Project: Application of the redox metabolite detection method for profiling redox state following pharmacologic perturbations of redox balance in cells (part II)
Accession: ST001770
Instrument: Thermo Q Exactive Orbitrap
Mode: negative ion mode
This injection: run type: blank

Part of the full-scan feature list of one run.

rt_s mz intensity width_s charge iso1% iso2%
447 215.093 2.6e4 103 - - -
447 250.153 2.2e4 28 - - -
447 396.867 1.7e4 14 - - -
447 241.109 1.4e4 13 - - -
449 146.025 3.2e4 144 - - -
449 260.129 2.5e4 8 - - -
449 168.030 2.1e4 9 - - -
449 247.171 1.5e4 7 - - -
449 235.182 1.5e4 7 - - -
449 314.899 1.4e4 14 - - -
449 243.088 1.4e4 15 - - -
451 153.092 3.0e4 48 - - -
451 129.039 2.9e4 37 - - -
451 416.842 2.7e4 8 - - -
451 132.030 2.5e4 11 - - -
451 275.013 1.6e4 9 - - -
451 127.004 1.6e4 9 - - -
453 127.897 3.3e4 20 - - -
453 93.001 2.4e4 26 - - -
453 96.989 2.3e4 20 - - -
453 240.023 2.0e4 7 - - -
453 225.150 1.9e4 7 - - -
453 177.128 1.9e4 9 - - -
453 158.944 1.8e4 20 - - -
453 236.174 1.8e4 12 - - -
453 242.221 1.8e4 4 - - -
453 490.875 1.5e4 24 - - -
453 414.847 1.5e4 7 - - -
455 120.996 2.5e4 11 - - -
455 394.966 1.8e4 33 - - -
455 74.996 1.8e4 46 - - -
455 299.044 1.7e4 4 - - -
458 131.036 3.7e4 9 - - -
458 163.077 2.5e4 13 - - -
458 344.854 2.1e4 17 - - -
458 330.913 1.8e4 12 - - -
458 245.039 1.8e4 24 - - -
458 353.877 1.7e4 8 - - -
458 362.855 1.4e4 4 - - -
458 589.913 1.4e4 7 - - -
460 116.072 2.4e4 37 - - -
460 158.976 2.4e4 20 - - -
460 173.046 2.3e4 52 - - -
460 143.035 2.2e4 31 - - -
460 82.030 1.9e4 17 - - -
460 232.925 1.6e4 13 - - -
460 244.986 1.6e4 15 - - -
460 259.106 1.6e4 9 - - -
460 501.946 1.5e4 11 - - -
462 250.948 2.8e4 33 - - -
462 189.077 2.6e4 87 - - -
462 151.077 1.9e4 11 - - -
462 80.012 1.9e4 9 - - -
462 159.103 1.9e4 28 - - -
462 191.108 1.8e4 13 - - -
462 524.830 1.7e4 44 - - -
462 92.025 1.7e4 15 - - -
462 456.836 1.6e4 7 - - -
462 440.008 1.5e4 20 - - -
462 134.865 1.4e4 24 - - -
464 411.959 3.4e4 15 - - -
464 150.002 3.1e4 116 - - -
464 179.989 3.1e4 37 - - -
464 264.908 2.0e4 11 - - -
464 120.057 2.0e4 35 - - -
464 239.129 2.0e4 7 - - -
464 141.021 2.0e4 13 - - -
466 265.164 2.3e4 21 - - -
466 165.012 2.1e4 13 - - -
466 300.894 2.1e4 16 - - -
466 362.854 1.6e4 7 - - -
468 137.025 3.3e4 13 - - -
468 213.143 2.4e4 37 - - -
468 134.961 2.3e4 28 - - -
468 156.067 2.2e4 15 - - -
468 229.072 2.2e4 28 - - -
468 431.031 1.4e4 7 - - -
471 215.056 2.2e4 9 - - -
471 107.036 2.0e4 44 - - -
471 119.035 1.7e4 9 - - -
471 269.212 1.6e4 15 - - -
473 131.036 2.5e4 20 - - -
473 168.030 2.4e4 9 - - -
473 124.040 2.2e4 22 - - -
473 232.925 2.2e4 4 - - -
473 309.174 2.1e4 7 - - -
473 505.979 2.0e4 11 - - -
473 198.990 1.8e4 13 - - -
473 275.013 1.7e4 9 - - -
473 158.976 1.7e4 9 - - -
473 341.197 1.5e4 7 - - -
475 227.129 2.1e4 14 - - -
475 215.093 2.0e4 9 - - -
475 254.919 2.0e4 11 - - -
475 220.937 2.0e4 15 - - -
477 227.916 3.3e4 19 - - -
477 256.891 2.8e4 10 - - -
477 140.072 2.7e4 26 - - -
477 371.967 2.6e4 52 - - -
477 141.966 2.4e4 11 - - -
477 100.973 2.0e4 13 - - -
477 164.035 1.9e4 17 - - -
477 188.093 1.6e4 11 - - -
477 223.077 1.6e4 22 - - -
477 431.031 1.5e4 4 - - -
479 153.042 3.0e4 79 - - -
479 155.072 2.7e4 26 - - -
479 199.134 2.6e4 87 - - -
479 395.982 2.4e4 22 - - -
479 106.041 2.1e4 13 - - -
479 313.903 2.0e4 9 - - -
479 239.923 1.9e4 19 - - -
479 245.039 1.8e4 7 - - -
479 262.153 1.8e4 11 - - -
479 291.895 1.7e4 9 - - -
482 242.104 3.1e4 12 - - -
482 224.931 3.0e4 9 - - -
482 238.889 2.4e4 16 - - -
482 214.934 2.3e4 17 - - -
482 121.041 2.0e4 13 - - -
482 292.906 1.9e4 21 - - -
482 173.978 1.8e4 13 - - -
482 264.908 1.5e4 13 - - -
484 158.976 2.5e4 9 - - -
484 211.134 2.4e4 13 - - -
484 159.103 2.4e4 26 - - -
484 368.869 2.1e4 7 - - -
484 229.145 1.7e4 4 - - -
484 137.025 1.6e4 9 - - -
484 173.958 1.5e4 9 - - -
484 255.901 1.5e4 5 - - -
486 173.046 2.6e4 17 - - -
486 158.944 2.4e4 17 - - -
486 105.056 2.3e4 24 - - -
486 72.993 2.3e4 46 - - -
486 264.037 2.2e4 39 - - -
486 249.171 2.1e4 37 - - -
486 149.010 1.9e4 15 - - -
486 314.899 1.8e4 4 - - -
486 168.030 1.7e4 24 - - -
488 189.077 2.4e4 26 - - -
488 306.918 1.9e4 13 - - -
490 127.897 3.2e4 48 - - -
490 460.331 2.9e4 8 - - -
490 127.040 2.4e4 28 - - -
490 116.072 2.3e4 22 - - -
490 305.921 1.5e4 17 - - -
493 165.012 3.5e4 20 - - -
493 173.958 2.5e4 9 - - -
493 132.030 2.3e4 33 - - -
493 126.031 2.0e4 28 - - -
493 177.129 1.9e4 20 - - -
493 232.925 1.7e4 14 - - -
493 260.129 1.7e4 11 - - -
493 123.056 1.7e4 11 - - -
493 236.174 1.6e4 12 - - -
495 165.027 3.0e4 9 - - -
495 109.041 2.6e4 22 - - -
495 344.853 2.2e4 16 - - -
495 120.997 2.2e4 35 - - -
495 314.900 2.1e4 7 - - -
495 141.056 2.1e4 46 - - -
495 440.008 2.0e4 20 - - -
495 156.067 2.0e4 11 - - -
495 220.936 2.0e4 21 - - -
495 163.113 2.0e4 11 - - -
495 194.940 1.9e4 20 - - -
495 74.996 1.6e4 15 - - -
495 260.929 1.6e4 20 - - -
497 194.082 2.8e4 33 - - -
497 371.967 2.4e4 15 - - -
497 156.940 1.7e4 17 - - -
497 240.144 1.6e4 33 - - -
497 183.968 1.6e4 11 - - -
497 196.025 1.6e4 11 - - -
497 280.874 1.6e4 7 - - -
497 360.889 1.5e4 11 - - -
497 287.924 1.4e4 16 - - -
499 117.056 3.1e4 28 - - -
499 224.916 2.6e4 13 - - -
499 500.815 2.6e4 8 - - -
499 86.025 2.0e4 9 - - -
499 172.106 1.9e4 11 - - -
499 119.035 1.9e4 17 - - -
499 376.861 1.7e4 13 - - -
499 229.072 1.5e4 20 - - -
499 342.880 1.5e4 7 - - -
501 80.012 2.4e4 44 - - -
501 100.040 2.1e4 17 - - -
501 158.944 2.1e4 9 - - -
501 121.066 1.9e4 22 - - -
501 272.924 1.6e4 13 - - -
503 227.072 2.7e4 19 - - -
503 208.935 2.7e4 20 - - -
503 225.150 2.5e4 7 - - -
503 158.976 2.4e4 15 - - -
503 140.072 2.4e4 28 - - -
503 134.961 2.3e4 26 - - -
503 105.960 2.2e4 9 - - -
503 93.019 2.0e4 20 - - -
503 168.013 1.9e4 17 - - -
503 173.118 1.8e4 63 - - -
503 280.898 1.8e4 10 - - -
503 414.847 1.5e4 11 - - -
506 96.009 2.3e4 81 - - -
506 211.134 2.2e4 22 - - -
506 298.157 2.2e4 9 - - -
506 166.041 1.8e4 13 - - -
506 245.039 1.7e4 8 - - -
506 406.903 1.6e4 15 - - -
506 235.182 1.5e4 22 - - -
506 492.871 1.5e4 11 - - -
507 476.857 1.5e4 9 - - -
508 165.026 3.7e4 9 - - -
508 227.916 3.6e4 5 - - -
508 169.087 3.3e4 17 - - -
508 136.040 2.7e4 61 - - -
508 134.072 2.5e4 11 - - -
508 173.958 2.3e4 13 - - -
508 215.056 2.1e4 42 - - -
510 103.040 3.3e4 9 - - -
510 259.920 2.7e4 10 - - -
510 330.872 2.1e4 10 - - -
510 93.001 2.0e4 11 - - -
510 293.195 1.7e4 4 - - -
510 96.985 1.6e4 15 - - -
510 96.989 1.6e4 28 - - -
510 326.942 1.5e4 11 - - -
512 194.082 2.8e4 31 - - -
512 107.934 2.6e4 31 - - -
512 189.077 2.5e4 15 - - -
512 207.103 2.3e4 20 - - -
512 466.989 2.0e4 5 - - -
512 250.921 1.9e4 8 - - -
512 353.877 1.7e4 9 - - -
514 165.026 3.6e4 17 - - -
514 116.035 3.1e4 39 - - -
514 174.941 2.2e4 24 - - -
514 298.047 1.7e4 11 - - -
514 362.877 1.7e4 17 - - -
514 262.153 1.4e4 9 - - -
517 170.102 3.2e4 35 - - -
517 173.046 3.2e4 20 - - -
517 166.041 2.8e4 39 - - -
517 166.016 2.4e4 31 - - -
517 333.880 2.3e4 5 - - -
517 106.041 2.2e4 26 - - -
517 149.010 2.0e4 24 - - -
517 251.165 1.8e4 7 - - -
517 114.056 1.6e4 13 - - -
519 153.092 3.1e4 28 - - -
519 292.905 2.1e4 20 - - -
519 322.919 1.8e4 20 - - -
519 240.022 1.5e4 7 - - -
521 289.897 3.4e4 6 - - -
521 99.045 2.9e4 15 - - -
521 132.030 2.7e4 20 - - -
521 313.903 2.4e4 17 - - -
521 221.182 2.3e4 11 - - -
521 524.831 2.2e4 9 - - -
521 344.854 2.2e4 7 - - -
521 134.982 2.1e4 13 - - -
521 247.170 2.0e4 14 - - -
521 124.040 2.0e4 9 - - -
521 151.077 1.8e4 22 - - -
521 431.031 1.8e4 4 - - -
521 322.863 1.6e4 9 - - -
521 220.936 1.6e4 12 - - -
521 501.945 1.5e4 9 - - -
521 223.077 1.5e4 7 - - -
521 100.040 1.4e4 13 - - -
523 255.901 2.4e4 7 - - -
523 174.974 2.2e4 17 - - -
523 121.041 1.9e4 15 - - -
523 93.018 1.8e4 17 - - -
525 112.040 2.9e4 57 - - -
525 198.955 2.8e4 22 - - -
525 121.066 2.7e4 13 - - -
525 173.978 2.2e4 15 - - -
525 156.067 2.1e4 28 - - -
525 118.051 2.1e4 9 - - -
525 280.898 2.1e4 7 - - -
525 264.908 2.0e4 15 - - -
525 264.038 2.0e4 29 - - -
528 96.977 3.6e4 9 - - -
528 120.057 2.0e4 15 - - -
528 86.000 1.9e4 9 - - -
528 353.876 1.8e4 9 - - -
528 247.170 1.7e4 11 - - -
528 262.153 1.6e4 20 - - -
528 245.039 1.5e4 17 - - -
530 256.911 2.5e4 12 - - -
530 309.893 2.4e4 13 - - -
530 215.056 2.2e4 11 - - -
530 109.041 2.2e4 11 - - -
530 333.880 2.0e4 4 - - -
530 134.982 1.9e4 9 - - -
530 185.046 1.9e4 9 - - -
530 239.923 1.8e4 32 - - -
530 336.890 1.6e4 4 - - -
530 225.150 1.6e4 11 - - -
530 330.913 1.5e4 11 - - -
532 131.036 2.6e4 39 - - -
532 297.886 2.5e4 7 - - -
532 224.166 2.3e4 12 - - -
532 93.001 2.3e4 9 - - -
532 159.103 2.3e4 20 - - -
532 306.918 2.1e4 24 - - -
532 250.037 2.0e4 15 - - -
532 266.038 1.9e4 9 - - -
532 290.902 1.8e4 11 - - -
534 114.020 2.8e4 22 - - -
534 145.014 2.7e4 52 - - -
534 127.040 2.3e4 61 - - -
534 314.899 2.1e4 11 - - -
534 213.143 2.1e4 13 - - -
534 105.960 2.1e4 17 - - -
534 229.072 2.0e4 11 - - -
534 327.181 1.9e4 13 - - -
534 342.880 1.7e4 13 - - -
534 386.869 1.7e4 26 - - -
534 215.093 1.6e4 13 - - -
534 236.174 1.5e4 11 - - -
534 353.896 1.5e4 10 - - -
536 72.993 2.1e4 26 - - -
536 126.031 1.8e4 9 - - -
536 394.966 1.5e4 15 - - -
536 288.920 1.5e4 11 - - -
536 490.874 1.5e4 5 - - -
536 436.863 1.5e4 10 - - -
538 224.916 3.3e4 12 - - -
538 280.898 2.3e4 11 - - -
538 93.018 2.3e4 11 - - -
538 292.906 2.0e4 9 - - -
538 158.944 1.9e4 13 - - -
538 440.008 1.9e4 15 - - -
538 279.942 1.4e4 7 - - -
541 292.966 3.3e4 37 - - -
541 312.914 2.7e4 12 - - -
541 362.876 2.6e4 11 - - -
541 500.815 1.9e4 7 - - -
541 240.023 1.6e4 11 - - -
543 150.002 2.7e4 28 - - -
543 129.039 2.6e4 24 - - -
543 297.244 2.4e4 9 - - -
543 100.973 2.4e4 52 - - -
543 458.859 2.2e4 15 - - -
543 176.942 2.2e4 22 - - -
543 170.083 2.2e4 11 - - -
543 310.964 2.1e4 13 - - -
543 122.036 1.8e4 15 - - -
543 213.150 1.8e4 9 - - -
543 74.025 1.5e4 9 - - -
543 264.908 1.5e4 15 - - -
545 99.045 3.4e4 22 - - -
545 127.897 3.4e4 24 - - -
545 194.906 2.4e4 31 - - -
545 235.905 2.3e4 16 - - -
545 250.920 2.1e4 11 - - -
545 165.056 2.1e4 9 - - -
545 121.025 2.0e4 11 - - -
545 332.959 2.0e4 11 - - -
545 166.016 1.8e4 15 - - -
545 280.873 1.6e4 4 - - -
547 312.914 2.6e4 21 - - -
547 155.072 2.6e4 26 - - -
547 342.879 2.3e4 4 - - -
547 159.103 2.2e4 13 - - -
547 431.031 2.0e4 17 - - -
547 330.872 1.9e4 13 - - -
547 215.056 1.8e4 11 - - -
547 345.889 1.7e4 8 - - -
547 121.041 1.6e4 13 - - -
547 450.816 1.5e4 7 - - -
547 353.877 1.5e4 14 - - -
549 173.046 3.1e4 72 - - -
549 259.920 3.0e4 14 - - -
549 109.041 1.9e4 13 - - -
549 240.022 1.7e4 7 - - -
549 236.174 1.6e4 15 - - -
549 298.047 1.5e4 7 - - -
549 225.150 1.5e4 14 - - -
551 416.842 1.6e4 9 - - -
552 116.035 2.7e4 24 - - -
552 112.040 2.1e4 13 - - -
552 221.182 2.1e4 8 - - -
552 207.012 2.0e4 13 - - -
552 371.966 1.9e4 7 - - -
552 145.014 1.8e4 9 - - -
552 280.898 1.7e4 7 - - -
552 386.869 1.6e4 7 - - -
554 238.109 3.7e4 6 - - -
554 238.889 3.1e4 12 - - -
554 116.072 2.2e4 9 - - -
554 248.922 2.1e4 5 - - -
554 313.903 2.1e4 9 - - -
554 198.990 1.9e4 13 - - -
554 297.886 1.8e4 20 - - -
554 257.412 1.4e4 11 - - -
556 305.922 2.4e4 8 - - -
